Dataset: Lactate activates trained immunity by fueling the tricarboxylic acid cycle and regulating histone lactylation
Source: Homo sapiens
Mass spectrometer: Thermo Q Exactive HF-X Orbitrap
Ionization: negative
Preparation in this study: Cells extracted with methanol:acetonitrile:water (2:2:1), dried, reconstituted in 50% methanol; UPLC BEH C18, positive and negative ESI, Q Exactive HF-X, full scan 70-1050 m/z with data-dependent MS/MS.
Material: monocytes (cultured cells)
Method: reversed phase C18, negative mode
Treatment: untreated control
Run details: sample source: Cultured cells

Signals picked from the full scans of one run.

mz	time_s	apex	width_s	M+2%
905.4055	427	2.4e3	10	-
773.5385	427	1.3e3	3	-
875.5710	428	1.2e3	4	-
684.3433	428	1.1e3	4	-
863.3592	428	1.4e3	12	-
698.8051	428	1.1e3	9	-
665.2187	428	9.1e2	9	-
658.3036	429	4.3e3	7	-
661.3656	429	1.0e3	3	-
735.2655	429	8.2e2	6	-
662.2745	429	1.1e3	3	-
1000.4475	430	1.8e3	4	-
664.2941	430	1.8e3	7	-
642.3104	430	2.2e3	4	-
652.3145	431	1.0e3	16	-
707.1530	431	2.6e3	4	-
669.1742	431	9.1e2	4	-
654.3299	432	2.4e3	4	-
807.0784	432	1.2e3	4	-
701.1355	432	7.9e2	4	-
681.4614	432	2.2e3	3	-
806.4011	432	1.4e3	2	-
701.1134	432	1.3e3	5	-
729.1346	432	1.4e3	5	-
704.3084	432	9.8e2	2	-
655.1289	432	8.1e2	2	-
666.3102	433	1.7e3	16	-
661.1456	433	1.3e3	6	-
749.4503	433	1.2e3	4	-
708.3060	433	1.1e3	3	-
853.5873	433	1.0e3	5	-
821.4018	434	2.2e3	4	-
669.2936	435	4.9e3	13	-
704.8227	436	1.0e3	6	-
640.2938	436	9.5e2	4	-
706.3248	437	8.1e2	4	-
735.2659	437	1.3e3	4	-
762.5147	437	1.2e3	6	-
655.1975	437	1.6e3	2	-
687.1369	437	9.7e2	2	-
796.2969	438	1.4e3	4	-
644.2638	439	1.4e3	4	-
647.1685	439	1.1e3	5	-
665.2615	439	3.7e3	5	-
810.4796	440	1.5e3	2	-
666.2648	441	1.5e3	4	-
744.3027	441	1.3e3	6	-
747.5210	441	8.2e2	8	-
708.2434	441	1.2e3	11	-
729.3114	441	9.8e2	8	-
802.5665	441	9.4e2	5	-
649.2666	441	8.0e2	5	-
676.3158	442	7.0e3	14	-
747.5705	442	1.5e3	5	-
736.3325	442	9.0e2	5	-
642.2707	442	1.6e3	6	-
698.8051	443	1.1e3	3	-
693.2949	443	1.0e3	5	-
665.2181	443	9.4e2	11	-
656.2499	444	9.8e2	3	-
771.0208	445	2.9e3	7	-
693.0769	445	2.8e3	5	-
952.3093	445	2.5e3	4	-
687.0599	445	2.0e3	2	-
760.9928	445	1.5e3	4	-
683.3852	445	6.3e3	2	-
713.3914	445	3.3e3	2	-
655.0247	445	3.1e3	4	-
659.0370	445	2.1e3	4	-
701.3957	445	1.9e3	4	-
873.2680	445	1.8e3	4	-
735.3746	445	1.4e3	3	-
765.0044	445	1.4e3	5	-
861.2131	445	1.3e3	3	-
705.0475	445	1.1e3	4	-
649.0086	445	9.5e2	4	-
781.3792	445	9.2e2	2	-
701.1059	445	8.8e2	5	-
649.0810	445	3.8e3	5	-
929.1978	445	1.6e3	3	-
721.2241	445	1.4e3	3	-
733.0668	445	1.4e3	5	-
988.2656	445	1.2e3	3	-
693.2712	445	1.0e3	9	-
823.0349	445	1.0e3	4	-
941.2580	445	9.8e2	3	-
669.4616	445	9.4e2	3	-
699.3156	446	1.1e4	3	9
645.4028	446	8.5e3	2	-
799.2411	446	8.0e3	3	13
767.3041	446	7.7e3	3	-
709.2707	446	4.9e3	3	-
803.2810	446	4.7e3	3	41
845.2484	446	3.7e3	3	-
761.2893	446	3.0e3	2	-
661.3582	446	2.9e3	3	-
655.3370	446	2.5e3	3	-
830.2988	446	1.9e3	2	-
643.3884	446	1.7e3	3	-
835.2173	446	1.7e3	4	-
702.3995	446	1.6e3	3	-
887.2562	446	1.4e3	3	-
717.4486	446	1.0e3	3	-
671.0096	446	8.2e2	4	-
813.3099	446	2.0e4	3	9
925.5121	446	1.9e4	2	14
667.3027	446	1.3e4	3	-
993.5009	446	8.8e3	3	-
685.4012	446	8.7e3	3	-
731.2523	446	8.3e3	3	17
665.0535	446	8.3e3	5	15
739.3036	446	8.0e3	3	-
641.2820	446	8.0e3	3	-
735.2918	446	7.9e3	3	32
835.2913	446	7.4e3	3	-
867.2292	446	7.0e3	3	13
663.2634	446	7.0e3	3	-
807.2925	446	6.9e3	4	-
671.3152	446	5.6e3	3	-
694.3240	446	5.0e3	2	-
667.3875	446	4.4e3	4	-
751.2789	446	4.1e3	3	-
829.2747	446	4.0e3	3	-
723.3261	446	3.9e3	2	-
729.2959	446	3.6e3	2	-
699.2418	446	3.6e3	3	-
671.0939	446	3.4e3	5	-
693.4037	446	3.2e3	3	-
691.3881	446	3.2e3	3	-
935.4672	446	3.2e3	2	-
733.0422	446	2.9e3	5	-
789.2859	446	2.7e3	3	-
762.3132	446	2.4e3	3	-
857.2007	446	2.4e3	3	-
655.4284	446	2.4e3	4	-
767.2307	446	2.2e3	3	-
693.3083	446	2.2e3	3	-
819.2665	446	2.1e3	4	-
851.2585	446	2.1e3	4	-
721.2972	446	2.1e3	3	-
958.4561	446	2.1e3	2	-
789.2128	446	2.0e3	3	-
919.2741	446	1.9e3	3	-
689.2879	446	1.7e3	3	48
793.2244	446	1.4e3	2	-
759.3767	446	1.3e3	3	-
908.4986	446	1.3e3	3	-
762.5142	446	1.2e3	7	-
725.2634	446	1.2e3	2	-
805.3792	446	9.4e2	3	-
672.0152	446	9.0e2	2	-
717.4265	446	8.7e2	2	-
661.3996	446	8.4e2	2	-
669.4028	447	6.8e3	4	-
881.2985	447	5.8e3	3	-
875.2809	447	4.7e3	3	-
655.0980	447	4.6e3	5	-
777.2601	447	4.5e3	3	-
672.3186	447	4.1e3	3	-
703.4326	447	4.0e3	4	-
903.2790	447	3.1e3	4	-
729.3471	447	2.6e3	3	-
871.2691	447	2.5e3	3	-
825.2619	447	2.5e3	4	-
979.4316	447	2.3e3	2	-
687.4171	447	2.2e3	3	-
897.2624	447	2.2e3	3	-
653.3089	447	2.0e3	2	-
757.2766	447	1.9e3	3	-
935.2166	447	1.9e3	3	-
820.2697	447	1.8e3	3	-
987.2616	447	1.8e3	3	-
893.2514	447	1.6e3	4	-
737.3909	447	1.6e3	2	-
729.0541	447	1.4e3	6	-
793.2522	447	1.2e3	3	-
671.0799	447	1.2e3	5	-
683.0480	447	1.1e3	6	-
656.0288	447	1.0e3	5	-
709.3991	447	1.0e3	3	-
797.2943	447	9.8e2	2	-
682.0456	447	9.3e2	5	-
652.3139	447	8.5e2	5	-
723.0874	447	1.4e3	4	-
679.0228	447	9.2e2	2	-
665.3718	447	1.3e3	4	-
888.4352	447	1.0e3	4	-
717.0700	447	9.0e2	6	-
739.0827	448	2.5e3	6	-
645.0699	448	2.2e3	4	-
755.0485	448	1.7e3	6	-
643.0626	448	1.6e3	5	-
665.0789	448	1.4e3	6	-
657.0230	448	1.4e3	4	-
761.0656	448	1.3e3	6	-
839.0106	448	1.5e3	2	-
654.3299	449	1.5e3	6	-
798.3125	450	1.1e3	3	-
735.2662	450	8.9e2	7	-
840.5831	451	9.2e2	2	-
656.2491	452	1.3e3	9	-
762.5146	454	1.3e3	11	-
768.4345	455	2.3e4	4	-
730.3240	455	4.8e3	9	-
658.3034	455	4.4e3	11	-
798.3119	455	2.3e3	4	-
887.3953	455	2.1e3	6	-
689.1983	455	1.2e3	2	-
647.1697	455	9.4e2	8	-
650.2898	455	9.3e2	3	-
655.2449	456	1.6e3	4	-
685.4011	456	3.2e3	4	-
645.4048	456	2.2e3	4	-
667.3877	456	1.3e3	6	-
704.8224	456	1.3e3	8	-
641.2582	456	1.3e3	5	-
665.2182	456	1.1e3	5	-
655.4285	457	1.1e3	11	-
668.4318	458	4.1e3	2	-
710.2590	458	2.3e3	5	-
669.4044	458	2.2e3	4	-
786.5140	458	1.4e3	5	-
644.2884	458	9.6e2	4	-
642.2702	458	3.8e3	8	-
669.2935	458	2.7e3	7	-
665.3720	458	1.5e3	3	-
674.2998	458	1.1e3	9	-
647.2512	458	1.8e3	2	-
699.3046	458	8.6e2	5	-
954.3251	459	2.5e3	4	-
682.3050	459	1.0e3	5	-
643.3883	459	1.0e3	3	-
702.2944	459	9.0e2	6	-
650.2704	459	1.6e3	9	-
698.4689	460	3.2e3	2	-
706.3257	460	2.5e3	9	-
668.4190	460	1.2e3	2	-
737.3140	460	9.5e2	6	-
700.4847	460	5.5e3	3	-
717.9092	460	2.1e3	4	-
700.3154	460	1.9e3	12	-
775.6856	460	1.5e3	4	-
684.3200	460	1.5e3	10	-
666.3095	460	1.1e3	7	-
774.5424	460	9.1e2	3	-
642.4048	460	8.4e2	2	-
648.4236	460	8.0e2	2	-
841.5872	460	7.7e2	3	-
683.3099	460	1.8e3	6	-
672.2805	460	1.7e3	10	-
670.1881	460	1.2e3	2	-
692.3466	460	1.0e3	4	-
696.8536	461	2.3e3	2	-
648.3186	461	1.2e3	2	-
704.8225	461	1.2e3	4	-
673.0536	461	1.0e3	4	-
649.1866	462	1.2e3	4	-
828.5760	462	8.5e2	3	-
649.2670	462	3.4e3	10	-
705.3133	462	1.8e3	7	-
643.2741	462	1.8e3	8	-
695.2701	462	7.7e2	4	-
845.3490	462	2.1e3	5	-
693.2946	462	1.4e3	15	-
692.2657	462	9.6e2	4	-
665.0537	462	8.0e2	4	-
680.3108	463	1.0e3	8	-
648.2997	464	2.0e4	4	8
886.5603	464	2.2e3	13	-
703.2556	464	1.0e3	6	-
762.3489	464	5.8e3	4	-
704.3101	464	4.6e3	12	-
670.2817	464	2.3e3	4	-
646.2818	464	2.1e3	4	-
691.2788	464	2.0e3	6	-
747.5211	464	1.6e3	28	-
668.2637	464	1.2e3	3	-
810.5353	464	9.3e2	9	-
883.5411	464	1.0e3	3	-
670.4072	464	9.3e2	6	-
885.5567	465	3.6e3	15	-
646.3036	465	1.9e3	6	-
735.2663	465	1.7e3	7	-
671.4203	465	1.4e3	13	-
647.2514	465	9.8e2	3	-
923.5118	465	9.6e2	3	-
640.2543	465	1.9e3	2	-
683.2737	465	1.4e3	22	-
669.2943	465	5.9e3	8	-
898.2976	465	3.6e3	3	-
653.2883	465	1.2e3	8	-
648.4238	465	9.8e2	4	-
708.2431	466	2.2e3	31	-
682.3914	466	1.5e3	8	-
788.5298	466	1.2e3	11	-
835.5380	466	1.2e3	3	-
763.5182	466	9.6e2	6	-
704.4358	466	8.8e2	5	-
763.4910	467	7.9e2	3	-
693.4995	467	2.0e3	4	-
649.1871	467	1.2e3	7	-
786.5136	467	1.2e3	7	-
660.3191	467	2.4e4	31	-
664.3510	467	1.9e3	10	-
647.4204	467	1.9e3	5	-
731.4786	467	1.5e3	3	-
717.4993	467	1.3e3	13	-
647.1698	467	1.2e3	6	-
798.3112	467	8.3e2	4	-
659.3070	468	1.8e3	13	-
641.2583	468	1.2e3	9	-
729.4629	468	1.1e3	5	-
707.4792	468	1.0e3	2	-
728.3079	468	4.2e3	27	-
796.2966	468	1.8e3	8	-
802.5666	468	8.4e2	3	-
655.2445	469	1.5e3	4	-
643.3124	469	1.6e3	7	-
645.4047	469	1.3e3	9	-
682.8925	469	1.0e3	6	-
710.2595	470	9.5e2	4	-
642.3088	470	3.8e3	8	-
653.2880	470	1.8e3	7	-
703.2557	470	1.2e3	7	-
679.1094	471	9.0e2	5	-
644.2877	471	8.8e2	6	-
730.3238	471	2.1e3	7	-
645.1499	471	9.2e2	2	-
835.9663	472	1.2e3	3	-
824.9760	472	1.5e4	4	-
732.3010	473	1.1e3	5	-
786.5138	473	9.0e2	2	-
835.5374	473	9.0e2	3	-
671.1862	473	1.6e3	4	-
686.2971	473	9.4e2	4	-
647.1707	474	1.1e3	3	-
665.2618	474	3.7e3	7	-
904.5754	474	1.4e3	6	-
649.2672	475	2.3e3	4	-
640.2543	475	1.6e3	7	-
724.2082	475	2.3e3	5	-
954.1764	475	1.5e3	3	-
779.2141	475	1.3e3	4	-
838.5950	475	7.7e2	4	-
818.1774	476	4.7e3	4	-
667.2532	476	3.1e3	4	-
825.2196	476	3.0e3	4	-
734.2168	476	2.6e3	4	-
800.1923	476	2.5e3	3	-
802.2049	476	2.3e3	3	-
732.2030	476	2.1e3	4	-
762.2172	476	1.8e3	3	-
814.1875	476	1.8e3	3	-
695.2322	476	1.7e3	3	-
702.2573	476	1.6e3	3	-
884.1751	476	1.5e3	2	-
724.1912	476	9.7e2	2	-
972.1491	476	9.3e2	3	-
700.3155	476	8.6e2	2	-
750.1910	476	5.1e3	4	-
708.2233	476	4.7e3	4	61
786.2409	476	4.7e3	4	-
856.1557	476	3.1e3	3	-
688.2415	476	2.8e3	4	-
780.2238	476	2.5e3	4	-
992.1303	476	1.9e3	4	-
770.2461	476	1.7e3	3	-
816.2504	476	1.2e3	4	-
840.1860	476	1.2e3	2	-
693.4993	476	1.0e3	3	-
656.2196	477	4.0e3	4	-
846.2007	477	3.7e3	4	-
778.2114	477	3.6e3	4	-
642.2312	477	3.0e3	4	-
838.2346	477	1.5e3	4	-
830.4545	477	1.5e3	3	-
725.2122	477	1.3e3	2	-
890.5134	477	1.0e3	2	-
952.1656	477	9.4e2	2	-
846.1266	477	9.3e2	3	-
672.2447	477	2.6e4	4	6
718.2519	477	1.7e4	4	-
740.2334	477	1.6e4	4	-
682.2021	477	8.4e3	4	23
824.2168	477	8.0e3	4	-
1029.5824	477	6.7e3	3	-
662.2161	477	6.4e3	3	25
892.2051	477	5.1e3	4	-
712.2350	477	4.8e3	4	-
730.2047	477	4.5e3	3	-
756.2297	477	4.2e3	4	-
808.2220	477	4.2e3	4	-
694.2284	477	3.8e3	5	-
641.2375	477	2.9e3	4	-
914.1864	477	2.7e3	4	-
924.1422	477	2.4e3	4	-
882.1760	477	2.3e3	4	-
776.2116	477	2.2e3	4	-
735.2417	477	2.2e3	4	-
836.1723	477	2.0e3	3	-
